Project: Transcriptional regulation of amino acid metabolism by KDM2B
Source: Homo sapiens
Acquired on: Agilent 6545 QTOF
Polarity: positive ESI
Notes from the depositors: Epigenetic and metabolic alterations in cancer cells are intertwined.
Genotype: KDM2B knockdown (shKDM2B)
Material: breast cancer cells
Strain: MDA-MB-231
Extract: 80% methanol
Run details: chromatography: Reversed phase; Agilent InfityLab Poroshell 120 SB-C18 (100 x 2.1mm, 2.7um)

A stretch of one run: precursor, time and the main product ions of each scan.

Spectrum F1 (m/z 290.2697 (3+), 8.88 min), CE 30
        mz  INTENSITY
  140.1439        999
  141.1470         70
  169.0870         65
  172.0662         50
  227.1280         50
  255.1199         42
  309.2724         65
  365.3318         87
  365.8318        101
  478.3967        139
  479.3872         85
  590.5294        146
  591.5090        114
  617.5245         60

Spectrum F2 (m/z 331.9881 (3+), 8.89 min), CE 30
        mz  INTENSITY
   86.0970         39
   98.9846         47
  140.1440        999
  141.1470         94
  371.8508        120
  372.3484         59
  427.9155        142
  428.4118         73
  603.5491        174
  604.5638         70
  629.5781         39
  715.6733        214
  716.6895         92
  742.6919         53

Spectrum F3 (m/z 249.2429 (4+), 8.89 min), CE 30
        mz  INTENSITY
  105.0339        251
  140.1441        999
  141.1471        119
  182.9734         73
  217.9889        106
  225.9925         94
  235.9990         86
  302.2796        111
  358.3429        191
  358.8471         75
  464.4171        280
  465.4157         56
  576.5449        156
  603.5498         70

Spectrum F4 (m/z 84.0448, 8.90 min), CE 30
        mz  INTENSITY
   55.0552         93
   56.0503        198
   56.9655          8
   71.9525         10
   84.0447        999

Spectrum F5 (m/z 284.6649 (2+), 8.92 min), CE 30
        mz  INTENSITY
   58.0660        174
   72.0818        233
  120.0812        999
  121.0846         78
  140.1444        140
  166.0872        152
  211.1542         46
  287.1509        324
  288.1551         65
  304.1771        193
  305.1765         40
  375.2542         67
  421.2528        237
  422.2630         51

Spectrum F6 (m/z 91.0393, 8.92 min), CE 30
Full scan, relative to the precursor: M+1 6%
        mz  INTENSITY
   53.9737         40
   58.0345         45
   59.0309        457
   69.9335        182
   70.0657         74
   72.0817        999
   73.0461        231
   75.0857         43
   77.0409        219

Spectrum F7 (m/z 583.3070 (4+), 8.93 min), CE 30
        mz  INTENSITY
  171.1133        173
  228.1346        310
  299.1735         98
  358.7034        109
  619.3477         78
  699.3738         84
  716.4111        999
  717.4136        366
  815.4687        180
  886.5009        268
  887.5296        118
  894.4663        116
  959.9971         79
 1203.5481        117

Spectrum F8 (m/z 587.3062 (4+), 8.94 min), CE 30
        mz  INTENSITY
  171.1111         79
  228.1345        112
  358.7034        117
  615.3615         86
  699.3738        112
  709.8395         98
  716.4101        999
  717.4106        350
  815.4739        157
  886.5032        285
  887.5296        166
 1222.9465         92
 1728.2223         70
 1807.6556         70

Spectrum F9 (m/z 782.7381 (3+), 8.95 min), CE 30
        mz  INTENSITY
  228.1343        353
  299.1735        119
  313.2252        144
  358.7034         97
  716.4103        999
  717.4103        313
  807.4499         81
  815.4739        258
  886.5214        298
  887.5045         87
  894.9740        104
 1014.6098        175
 1361.8102         79
 1973.4425         82

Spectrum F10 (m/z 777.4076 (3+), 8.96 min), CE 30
        mz  INTENSITY
  171.1132        113
  228.1348        466
  299.1741        222
  313.2249        201
  716.4115        999
  717.4139        305
  815.4683        195
  886.5004        359
  887.5001        164
  959.9971        118
  996.0181        132
 1014.6098        165
 1109.5629        127
 1127.6948        109

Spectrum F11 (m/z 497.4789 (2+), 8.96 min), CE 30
        mz  INTENSITY
   71.4658         48
  136.0625         37
  140.1440        999
  141.1470         76
  441.4162         83
  497.4855         58
  603.5468         86
  715.6691        108
  742.6931        225
  743.6853         73
  854.8158        237
  855.8048        134
  856.8036         43
  880.8470         41

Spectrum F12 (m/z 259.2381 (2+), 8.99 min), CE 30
        mz  INTENSITY
   57.0705         98
   58.0660        999
   69.6013         86
  123.1167         84
  140.1441        150
  166.6324        218
  177.1263         71
  222.6942        370
  223.1963         77
  259.2388        487
  266.2092         68
  378.3348        509
  379.3352        113
  404.3463        141

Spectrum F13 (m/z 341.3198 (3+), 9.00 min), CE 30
        mz  INTENSITY
  140.1438        999
  141.1468         93
  385.8499        174
  386.3464         91
  441.9099         71
  442.4132         71
  492.4098         44
  631.5444        233
  632.5572         98
  657.5627         49
  743.6702        184
  744.6726         77
  770.6780        100
  771.6891         41

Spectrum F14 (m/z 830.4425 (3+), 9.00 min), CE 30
        mz  INTENSITY
  213.0880        243
  230.1147        756
  262.1047        277
  341.1469        215
  358.1738        364
  359.1534        999
  769.4371        203
  906.4857        195
 1005.5670        296
 1006.5657        187
 1104.6366        268
 1105.6123        189
 1462.7570        329
 1463.7656        195

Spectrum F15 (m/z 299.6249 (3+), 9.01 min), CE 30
        mz  INTENSITY
   89.0605         79
  115.0753         59
  133.0865         67
  135.0803         76
  140.1440        999
  141.1470         85
  237.1139         76
  272.8564         53
  323.3047         64
  367.3292         44
  506.4677        288
  507.4627         70
  618.5884        108
  645.6058         80

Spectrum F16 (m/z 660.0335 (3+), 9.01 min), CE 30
        mz  INTENSITY
  136.0760        315
  179.4818        145
  220.5322        130
  370.2308        255
  600.0044        512
  600.3391        344
  605.6758        336
  606.0152        397
  654.3597        215
  660.0312        999
  762.9402        283
  776.9410        394
  777.4342        198
  819.4863        214

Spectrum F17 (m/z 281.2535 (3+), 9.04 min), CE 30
        mz  INTENSITY
   71.8126         71
  140.1441        999
  141.1471         82
  208.8853         72
  236.8786        178
  252.8853         68
  253.8799         78
  254.8881        146
  351.8070        138
  352.3082         89
  433.3397         66
  451.3555        199
  563.4738        187
  564.4742         94

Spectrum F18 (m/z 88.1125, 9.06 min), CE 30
        mz  INTENSITY
   56.0503         44
   60.0818         22
   68.0504         20
   69.0707         35
   70.0662        999
   72.0817         26
   72.9988        106

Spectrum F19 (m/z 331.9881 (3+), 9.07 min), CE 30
        mz  INTENSITY
   98.9844         73
  140.1440        999
  141.1469         91
  371.8513        119
  372.3482         71
  427.9161        147
  428.4121         82
  464.4194         46
  603.5491        191
  604.5660         58
  629.5682         30
  715.6742        207
  716.6904         84
  742.6932         49

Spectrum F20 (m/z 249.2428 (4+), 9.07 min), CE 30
        mz  INTENSITY
   94.0657         53
  111.0444         66
  140.1439        999
  141.1462         86
  204.1002         92
  302.2800         93
  302.7838         49
  358.3432        164
  358.8436         89
  464.4185        235
  465.4157         56
  490.4365         74
  576.5474        135
  577.5438         64

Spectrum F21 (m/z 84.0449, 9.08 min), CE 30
        mz  INTENSITY
   55.0552        133
   56.0503        212
   56.9659          9
   71.9525          8
   84.0454        999

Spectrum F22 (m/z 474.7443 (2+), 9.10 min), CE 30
        mz  INTENSITY
   69.8940        343
   70.0661        377
   86.0969        465
  102.0552        156
  129.1024        217
  132.1016        412
  159.0927        999
  170.0606        928
  227.1019        412
  243.1340        205
  289.1318        205
  356.1455        390
  469.2292        149
  487.2405        573

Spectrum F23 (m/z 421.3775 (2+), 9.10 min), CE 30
        mz  INTENSITY
   71.0862        178
   71.7474         49
   72.0899         59
   85.1016        145
  140.1438        999
  141.1470         79
  149.0232        113
  150.0273         88
  451.3532         77
  590.4871         94
  591.4954         53
  684.5965         60
  702.6140        231
  703.6208         96

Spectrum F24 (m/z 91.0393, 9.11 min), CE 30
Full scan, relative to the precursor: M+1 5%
        mz  INTENSITY
   59.0309        363
   63.9436         42
   70.0657         76
   72.0818        999
   73.0460        182
   77.0410        179

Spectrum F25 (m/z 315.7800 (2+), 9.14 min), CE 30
        mz  INTENSITY
   57.0709        497
   58.0660        999
   71.0862        351
   75.0271        122
   85.1018        172
  123.1166        118
  140.1440        803
  221.1173        125
  279.2330        130
  315.7804        176
  379.2925        369
  491.4194        613
  492.4203        180
  518.4252        149

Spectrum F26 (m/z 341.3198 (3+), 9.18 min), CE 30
        mz  INTENSITY
  140.1438        999
  141.1468         97
  312.1397         36
  385.8488        132
  386.3466         93
  441.9104         86
  442.4118         60
  631.5458        237
  632.5539         92
  657.5626         42
  743.6702        168
  744.6796         79
  769.7006         36
  770.6823         69

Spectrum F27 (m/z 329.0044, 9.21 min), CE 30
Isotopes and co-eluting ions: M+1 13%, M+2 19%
        mz  INTENSITY
   58.0659         44
   98.9845        999
  140.1425         28
  169.0871         25
  174.9933        102
  176.9881         37

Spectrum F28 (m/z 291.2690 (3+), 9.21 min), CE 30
        mz  INTENSITY
   70.8566         63
   97.0654         28
  140.1440        999
  141.1470         79
  159.0909        117
  194.9207         23
  357.8288         32
  358.3236         30
  367.3359         27
  431.3615        100
  463.3938         33
  543.4805         96
  617.5391         32

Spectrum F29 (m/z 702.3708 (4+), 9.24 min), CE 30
        mz  INTENSITY
  231.1710        579
  239.1149        528
  266.1591        746
  310.1161        548
  336.1263        531
  354.1389        915
  482.2357        563
  662.8503        697
  711.3492        606
  783.4099        502
  822.0699        740
  822.4033        999
  850.4468        544
  859.7864        530

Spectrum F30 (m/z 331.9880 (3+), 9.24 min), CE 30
        mz  INTENSITY
   98.9845         72
  140.1440        999
  141.1471         73
  371.8507        117
  372.3479         57
  427.9162        129
  428.4095         55
  464.4173         42
  603.5486        182
  604.5624         59
  715.6721        178
  716.6912         83
  741.6915         47
  742.6888         46
